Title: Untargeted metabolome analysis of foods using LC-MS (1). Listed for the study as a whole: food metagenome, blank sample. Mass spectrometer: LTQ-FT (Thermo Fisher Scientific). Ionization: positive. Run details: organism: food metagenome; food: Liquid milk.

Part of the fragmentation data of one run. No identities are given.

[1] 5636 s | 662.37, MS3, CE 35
peaks <- data.frame(mass = c(221.1575, 235.2561, 291.1223, 309.0766, 335.3704, 536.5606),
  i = c(23, 55, 17, 20, 100, 13))

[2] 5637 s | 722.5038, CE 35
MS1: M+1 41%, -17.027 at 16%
peaks <- data.frame(mass = c(291.3627, 335.2461, 617.7057, 618.4409, 662.3782, 705.3215, 706.2908),
  i = c(11, 7, 6, 5, 7, 100, 99))

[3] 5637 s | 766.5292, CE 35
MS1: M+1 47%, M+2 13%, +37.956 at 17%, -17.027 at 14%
peaks <- data.frame(mass = c(291.1136, 334.8472, 485.4282, 730.7668, 749.3726),
  i = c(7, 5, 5, 4, 100))

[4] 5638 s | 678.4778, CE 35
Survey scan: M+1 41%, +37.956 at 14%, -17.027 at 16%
peaks <- data.frame(mass = c(287.0880, 289.3098, 335.4162, 426.1722, 514.3972, 530.6969, 535.0393, 565.7416, 568.0844, 573.3876, 635.3221, 661.5711, 662.4598),
  i = c(5, 6, 7, 8, 9, 4, 6, 5, 6, 6, 5, 27, 100))

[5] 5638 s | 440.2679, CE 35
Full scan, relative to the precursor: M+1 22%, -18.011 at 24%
peaks <- data.frame(mass = c(131.0204, 143.0563, 187.2072, 190.9185, 215.0826, 223.0851, 245.2589, 277.1626, 327.2553, 339.3163, 350.4277, 353.3951, 386.3431, 387.0276, 399.0809, 404.0960, 422.1726, 423.3266),
  i = c(8, 11, 8, 9, 12, 7, 7, 17, 7, 17, 24, 27, 17, 10, 10, 13, 100, 26))

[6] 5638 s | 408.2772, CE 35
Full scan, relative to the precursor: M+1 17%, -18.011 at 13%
peaks <- data.frame(mass = c(128.9573, 149.1100, 176.9085, 188.0484, 189.1698, 253.1344, 340.7693, 352.2395, 353.7747, 373.2485, 378.7489, 398.7444),
  i = c(10, 12, 7, 36, 27, 29, 100, 10, 44, 13, 22, 64))

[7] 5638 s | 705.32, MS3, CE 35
peaks <- data.frame(mass = c(247.2103, 291.3499, 299.3590, 335.2194, 457.1110, 687.2739),
  i = c(29, 73, 91, 15, 50, 100))

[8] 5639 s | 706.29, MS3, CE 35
peaks <- data.frame(mass = c(259.4901, 279.2600, 291.5295, 319.5121, 379.1086, 441.1137, 583.6003, 617.2974, 661.5497, 662.5270),
  i = c(31, 43, 16, 25, 51, 42, 100, 64, 26, 22))

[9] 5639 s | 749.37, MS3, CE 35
peaks <- data.frame(mass = c(243.1959, 279.3662, 317.8739, 398.8107, 465.2504, 485.3419, 606.7883, 705.5678),
  i = c(100, 24, 13, 34, 43, 49, 26, 62))

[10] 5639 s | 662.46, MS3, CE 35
peaks <- data.frame(mass = c(265.3187, 336.2717, 360.3933, 403.3566, 500.8174, 515.1390, 536.2157, 598.1069),
  i = c(39, 65, 100, 36, 20, 36, 97, 42))

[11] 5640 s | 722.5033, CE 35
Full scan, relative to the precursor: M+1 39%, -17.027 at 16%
peaks <- data.frame(mass = c(292.2049, 335.0417, 485.1898, 662.1224, 705.2892, 706.3730),
  i = c(4, 8, 6, 7, 100, 95))

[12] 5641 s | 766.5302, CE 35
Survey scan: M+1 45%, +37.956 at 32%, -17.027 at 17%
peaks <- data.frame(mass = c(291.2289, 309.2455, 317.2183, 334.7227, 371.1985, 397.3990, 444.4725, 446.3931, 465.3082, 467.3078, 482.6897, 485.2246, 518.0892, 529.5031, 661.7281, 748.8688, 749.5295, 761.4470),
  i = c(25, 12, 9, 10, 6, 20, 19, 14, 6, 25, 10, 25, 27, 16, 8, 47, 100, 10))
